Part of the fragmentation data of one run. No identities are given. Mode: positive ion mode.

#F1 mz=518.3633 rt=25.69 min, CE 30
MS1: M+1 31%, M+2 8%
55.9352;28  73.1052;13  90.9485;18  128.9630;16  130.9795;17  160.9036;17
181.0846;40  192.9644;15  223.0501;45  230.8356;17  339.1986;36  357.2089;100
358.2074;22  375.2195;39  399.2561;27

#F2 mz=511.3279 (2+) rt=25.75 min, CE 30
73.0292;12  86.6094;8  87.0448;13  89.0606;100  91.5943;24  102.0684;10
125.1965;8  131.0705;8  133.0864;83  149.1178;16  177.1129;30  195.8826;9
199.1249;11  291.7949;9  367.0284;9  639.5823;14  686.3223;9  712.6600;9

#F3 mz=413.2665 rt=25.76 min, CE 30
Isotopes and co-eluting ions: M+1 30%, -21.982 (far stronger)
50.0329;28  99.0766;35  251.0048;55  269.0144;100  301.1412;46  402.6834;34
413.2649;62

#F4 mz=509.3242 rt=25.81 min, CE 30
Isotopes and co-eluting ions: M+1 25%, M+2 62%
155.8834;73  166.2103;87  392.8338;100  395.2408;78  425.8258;92

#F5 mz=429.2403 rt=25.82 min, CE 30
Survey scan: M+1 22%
99.0665;51  137.8390;49  327.0775;100  364.4218;60

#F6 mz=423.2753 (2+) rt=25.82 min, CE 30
61.9469;9  64.3768;8  78.0149;9  87.0445;13  89.0607;100  91.5906;23
91.5961;22  127.1118;12  133.0865;73  149.0233;11  149.1169;17  162.5082;11
177.1129;31  195.8605;11  264.1740;11  314.0598;12  752.3821;15  756.5409;14

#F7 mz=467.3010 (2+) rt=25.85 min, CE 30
73.0293;12  73.0655;3  80.0552;7  87.0449;14  89.0606;100  90.0639;6
91.5924;9  99.8326;3  102.0682;9  107.0709;7  121.1225;3  124.0812;7
131.0707;7  133.0863;92  134.0895;5  146.0940;6  149.1175;12  152.4621;3
155.0994;7  164.1048;3  177.1124;30  178.1152;3  199.1257;4  215.4061;3
221.1381;6  239.1485;4  283.1765;7  470.2734;3

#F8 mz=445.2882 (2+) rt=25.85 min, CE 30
65.1318;4  73.0291;13  73.0655;6  80.0553;9  87.0447;14  87.0811;5
89.0607;100  91.5904;13  102.0683;9  107.0709;10  110.0595;4  124.0811;8
131.0708;6  133.0863;96  135.4201;4  149.1179;14  155.0990;7  164.1055;5
177.1124;34  221.1393;7  230.6426;4  239.1473;4  359.0312;9  524.7084;5
861.8141;5  870.2121;5

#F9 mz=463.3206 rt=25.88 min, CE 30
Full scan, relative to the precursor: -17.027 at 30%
60.9607;7  73.0476;12  91.0579;21  101.9171;7  127.0744;8  167.0560;12
176.1978;6  225.0437;12  359.0294;36  360.0306;31  361.0270;26  376.2871;34
377.2961;12  394.3005;100  395.3018;28  422.2952;56  423.2990;20  431.1098;8
436.3480;19  454.3565;19

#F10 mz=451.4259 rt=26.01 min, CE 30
57.0345;10  66.0415;3  71.0861;4  75.0448;20  78.0025;4  93.0555;39
114.0920;100  115.0953;6  132.0448;17  150.0553;9  195.9546;5  225.1030;5
269.0913;7  309.2029;4  327.8798;5  343.1284;7  386.2447;5  417.1684;9

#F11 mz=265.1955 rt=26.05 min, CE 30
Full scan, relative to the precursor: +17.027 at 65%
59.0500;9  74.9984;4  78.9980;11  84.9606;83  87.0449;12  90.9773;10
97.0083;100  102.9713;14  120.0252;4  127.0732;52  139.0555;42  139.0729;57
145.0176;20  149.0238;9  163.0286;50  181.0389;12  181.1022;18  205.0747;28
225.1019;6

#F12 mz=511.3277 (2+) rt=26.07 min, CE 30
73.0291;14  79.3699;5  87.0444;13  89.0606;100  91.5898;15  91.5958;14
95.2469;6  102.0684;9  114.1674;7  124.0814;8  133.0864;87  134.0893;9
149.1178;10  177.1128;29  210.9451;7  377.4769;8  744.7946;8  750.2632;8
810.1587;8  867.6357;9

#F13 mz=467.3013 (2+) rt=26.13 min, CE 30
73.0291;11  80.0553;8  87.0448;11  87.0812;3  89.0606;100  90.0638;5
90.9775;3  91.5908;7  91.5966;7  96.0367;3  102.0682;17  107.0713;6
117.0918;4  124.0809;8  131.0703;5  133.0864;89  149.1171;15  155.0993;8
177.1124;30  199.1263;4  203.9173;3  221.1382;7  281.1330;3  283.1744;5
478.2116;4  510.8291;3  680.0378;3  682.2667;4

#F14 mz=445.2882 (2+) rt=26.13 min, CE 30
69.8598;4  70.5606;4  73.0290;12  80.0552;8  87.0447;13  89.0606;100
91.5930;15  100.8030;4  102.0681;10  103.1292;4  107.0710;5  111.5203;4
115.0752;4  122.9054;4  124.0810;7  131.2382;3  132.8269;4  133.0864;98
149.1174;17  155.1005;8  177.1123;35  203.1303;5  221.1393;8  265.1663;5
300.1867;5  307.9124;4  359.0291;7  575.8289;4

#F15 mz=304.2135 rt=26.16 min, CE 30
55.0550;1  69.0707;29  70.0740;1  71.0499;2  111.1174;100  112.1207;8
199.1696;7  200.1726;1

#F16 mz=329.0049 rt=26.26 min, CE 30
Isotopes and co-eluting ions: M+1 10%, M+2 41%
90.9772;4  98.9848;100  107.1406;2  154.0895;3  159.0417;14  174.9932;9
176.9902;5  184.9698;23  227.0167;12  237.0224;3

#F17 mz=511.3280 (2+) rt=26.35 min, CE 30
73.0292;17  80.0551;11  87.0445;19  89.0605;100  90.0636;8  90.9727;10
91.5943;38  94.5108;8  98.1510;8  107.0708;9  133.0864;91  149.1177;18
163.0863;10  164.2673;9  177.1126;30  177.5166;9  189.6053;8  238.3162;9
238.7002;10  250.0674;8  271.0221;8  291.7806;8  335.9985;8  977.3472;11

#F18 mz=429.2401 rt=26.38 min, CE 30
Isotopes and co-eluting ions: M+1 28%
57.9311;58  87.0846;65  90.9772;89  201.0792;67  270.9855;66  327.0762;100

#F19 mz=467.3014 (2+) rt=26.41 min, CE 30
71.8797;3  73.0292;12  73.0655;3  80.0551;8  87.0448;18  89.0605;100
90.0640;4  91.5908;4  91.5958;3  102.0681;11  102.6244;3  107.0709;5
111.0735;6  124.0811;7  131.0704;6  133.0863;86  134.0900;6  146.0940;4
149.1178;9  155.0995;7  177.1128;26  199.1261;7  221.1391;7  231.2407;3
265.1658;5  283.1750;7  395.0028;3

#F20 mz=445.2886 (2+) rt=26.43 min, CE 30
73.0290;10  75.4279;4  80.0553;10  80.3689;3  83.0747;3  87.0448;14
87.0812;3  89.0605;100  91.0579;4  91.5930;10  102.0682;15  107.0708;7
112.7997;4  121.1230;4  122.0145;3  124.0810;11  133.0864;83  149.1177;10
155.0992;8  164.1049;4  177.1125;28  199.6287;4  301.7684;4  327.2028;4
504.4852;6  776.7872;4

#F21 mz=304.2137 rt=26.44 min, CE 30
55.0550;1  69.0706;29  70.0741;1  71.0498;2  83.0862;1  89.0606;1
111.1174;100  112.1207;7  199.1695;7

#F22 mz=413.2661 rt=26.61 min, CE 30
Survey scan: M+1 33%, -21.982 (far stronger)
57.0314;32  108.9650;32  251.0046;80  260.1461;36  269.0146;51  303.0874;37
311.0602;62  413.2654;100

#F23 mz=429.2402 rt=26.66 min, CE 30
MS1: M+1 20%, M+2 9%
73.7284;52  73.7334;50  75.4710;47  91.5910;100  91.5959;53  232.7626;51
305.5182;50  327.0776;90

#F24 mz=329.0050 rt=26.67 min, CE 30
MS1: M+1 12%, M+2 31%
59.0303;2  64.0850;2  65.9611;2  86.0608;2  90.9774;6  98.9848;100
100.9789;3  103.0032;2  112.8966;3  113.0212;3  116.9951;3  141.0313;2
159.0421;16  174.9928;10  176.9903;4  184.9698;23  227.0160;14  309.8580;3

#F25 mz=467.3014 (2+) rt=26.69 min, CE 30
73.0291;14  73.0653;4  80.0551;15  87.0452;15  89.0605;100  90.0636;5
91.5913;12  102.0683;12  107.0709;10  124.0812;13  131.0711;5  133.0862;90
134.0892;3  149.1173;14  155.1002;5  164.1046;7  177.1126;36  185.4733;3
199.1250;4  211.3435;3  221.1390;10  258.8135;3  283.1742;4  376.1744;3
440.7029;4  553.2311;4  628.2725;4  870.7241;4

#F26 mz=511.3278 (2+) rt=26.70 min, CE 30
73.0287;9  73.0653;7  80.0556;6  85.7792;7  87.0448;16  89.0606;100
91.5892;8  91.5944;22  102.0683;14  112.1169;6  133.0862;86  149.1174;8
177.1128;25  221.0884;6  221.1393;8  239.3230;6  641.5563;7

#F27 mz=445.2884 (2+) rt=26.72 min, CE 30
69.0708;6  73.0290;12  75.5705;3  77.9857;4  80.0554;8  87.0445;12
87.0810;5  89.0605;100  91.1381;4  91.5922;17  96.4788;4  102.0682;11
106.7356;4  128.8653;5  131.0710;6  133.0863;75  149.1175;11  155.0992;9
156.4627;4  177.1123;30  199.1259;4  221.1396;8  328.1590;4  359.0306;8
486.6169;5  525.8539;5

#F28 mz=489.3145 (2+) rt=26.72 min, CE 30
73.0291;10  73.0653;6  75.7581;4  80.0552;13  87.0447;14  89.0605;100
90.0637;7  91.5917;9  102.0684;7  102.2178;4  107.0713;7  124.0813;7
133.0863;87  146.0946;6  149.1179;10  177.1125;33  205.3681;5  221.1387;7
239.1478;4  257.7197;4  327.2538;39  328.2559;11  347.2096;4  347.2951;4
441.8586;4  537.9957;4  550.3973;4  754.8964;4

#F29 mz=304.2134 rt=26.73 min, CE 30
55.0550;1  69.0707;30  70.0741;1  71.0499;2  89.0605;1  111.1174;100
112.1207;8  199.1696;7

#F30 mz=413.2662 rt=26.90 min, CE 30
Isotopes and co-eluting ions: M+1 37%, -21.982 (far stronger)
58.9851;27  60.0454;50  65.0801;27  90.9775;39  97.0188;29  115.9258;28
226.9670;39  251.0043;100  269.0146;79  301.1426;58  311.0620;69  320.8035;31
413.2659;62

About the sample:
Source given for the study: Reticulitermes speratus
Instrument: Q Exactive
Sample: isolate: WMC_MT548; organism: Reticulitermes speratus; tissue: Worker midgut content
